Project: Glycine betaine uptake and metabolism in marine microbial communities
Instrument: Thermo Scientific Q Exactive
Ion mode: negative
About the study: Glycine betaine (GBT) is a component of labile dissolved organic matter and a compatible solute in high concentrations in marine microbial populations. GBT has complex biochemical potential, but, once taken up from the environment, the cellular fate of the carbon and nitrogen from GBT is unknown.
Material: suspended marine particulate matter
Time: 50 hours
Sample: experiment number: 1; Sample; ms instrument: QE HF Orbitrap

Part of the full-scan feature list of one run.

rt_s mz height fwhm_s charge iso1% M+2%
26 223.0736 1.6e5 10 - - -
26 134.0587 1.4e5 11 - - -
26 187.0731 1.1e5 20 - - -
27 60.8696 7.4e5 4 - - -
27 227.2014 1.5e5 25 - - -
28 193.0500 2.3e5 29 - - -
29 60.9790 2.4e5 22 - - -
29 227.9855 2.1e5 11 - - -
29 195.9051 1.4e5 18 - - -
29 61.0366 1.4e5 12 - - -
30 100.0392 5.1e5 43 - - -
30 100.0028 1.8e5 12 - - -
30 80.9156 9.9e4 6 - - -
30 89.0231 9.4e4 12 - - -
31 87.0439 5.5e5 101 - - -
31 162.9592 1.2e5 6 - - -
32 284.2677 3.4e5 156 - - -
32 80.0105 2.0e5 50 - - -
32 128.0342 1.8e5 28 - - -
33 61.0165 8.4e5 12 - - -
33 325.1842 1.3e5 10 - - -
33 336.3273 8.4e4 7 - - -
35 194.9052 7.4e5 49 - - -
35 122.9664 1.2e5 7 - - -
35 78.9176 9.9e4 12 - - -
36 110.0348 6.8e5 8 - - -
36 84.0191 2.0e5 9 - - -
36 115.0137 1.2e5 8 - - -
36 128.0090 1.2e5 9 - - -
37 186.0778 9.3e5 4 - - -
37 124.0505 9.3e5 5 - - -
37 122.0348 9.2e5 7 - - -
37 81.0445 8.8e5 8 - - -
37 175.0618 8.4e5 4 - - -
37 134.0349 8.4e5 8 - - -
37 90.0085 8.3e5 5 - - -
37 111.0552 8.0e5 8 - - -
37 95.0239 7.8e5 7 - - -
37 172.0620 7.0e5 4 - - -
37 146.0713 6.8e5 5 - - -
37 177.0773 6.8e5 4 - - -
37 162.0664 6.7e5 4 - - -
37 173.0825 6.5e5 4 - - -
37 198.0779 6.2e5 4 - - -
37 225.0891 5.4e5 5 - - -
37 189.0773 5.4e5 5 - - -
37 108.0191 5.2e5 7 - - -
37 135.0665 5.1e5 5 - - -
37 93.0082 5.1e5 7 - - -
37 187.0617 5.0e5 8 - - -
37 96.0555 4.8e5 7 - - -
37 149.0459 4.8e5 4 - - -
37 97.0395 4.7e5 7 - - -
37 108.0555 4.4e5 7 - - -
37 184.0621 4.2e5 5 - - -
37 69.0081 3.7e5 23 - - -
37 76.0027 3.6e5 4 - - -
37 174.0777 3.6e5 6 - - -
37 201.0776 3.2e5 8 - - -
37 135.0553 3.1e5 6 - - -
37 204.0885 3.0e5 12 - - -
37 203.0933 2.9e5 7 - - -
37 104.0242 2.8e5 3 - - -
37 158.0715 2.2e5 9 - - -
37 211.0732 2.2e5 9 - - -
37 196.0621 2.1e5 16 - - -
37 199.0732 2.0e5 24 - - -
37 166.0614 1.9e5 8 - - -
37 230.1044 1.8e5 26 - - -
37 151.0618 1.5e5 8 - - -
37 200.0573 1.1e5 8 - - -
38 239.1399 1.4e5 9 - - -
38 227.9791 2.0e5 6 - - -
38 137.9395 1.4e5 46 - - -
39 138.9094 1.5e5 14 - - -
39 157.0114 1.2e5 7 - - -
40 61.0269 3.0e5 24 - - -
42 227.9759 2.0e5 5 - - -
43 281.2485 9.6e4 17 - - -
44 60.9794 2.3e5 9 - - -
44 325.1845 1.0e5 13 - - -
45 60.9567 3.5e5 33 - - -
47 158.0073 5.0e5 72 - - -
47 214.0800 2.3e5 43 - - -
47 227.9722 2.2e5 8 - - -
47 311.1688 1.9e5 44 - - -
48 111.0552 8.4e5 4 - - -
48 99.0188 7.0e5 4 - - -
48 138.0662 6.8e5 4 - - -
48 110.0348 5.9e5 5 - - -
48 210.0590 5.2e5 17 - - -
48 108.0191 4.1e5 4 - - -
48 215.0738 3.5e5 20 - - -
49 61.0269 3.0e5 27 - - -
49 178.9021 1.8e5 47 - - -
50 95.9789 1.5e5 10 - - -
50 244.8745 1.3e5 11 - - -
51 115.0389 1.4e5 16 - - -
52 61.0173 9.1e5 9 - - -
52 239.1398 1.2e5 7 - - -
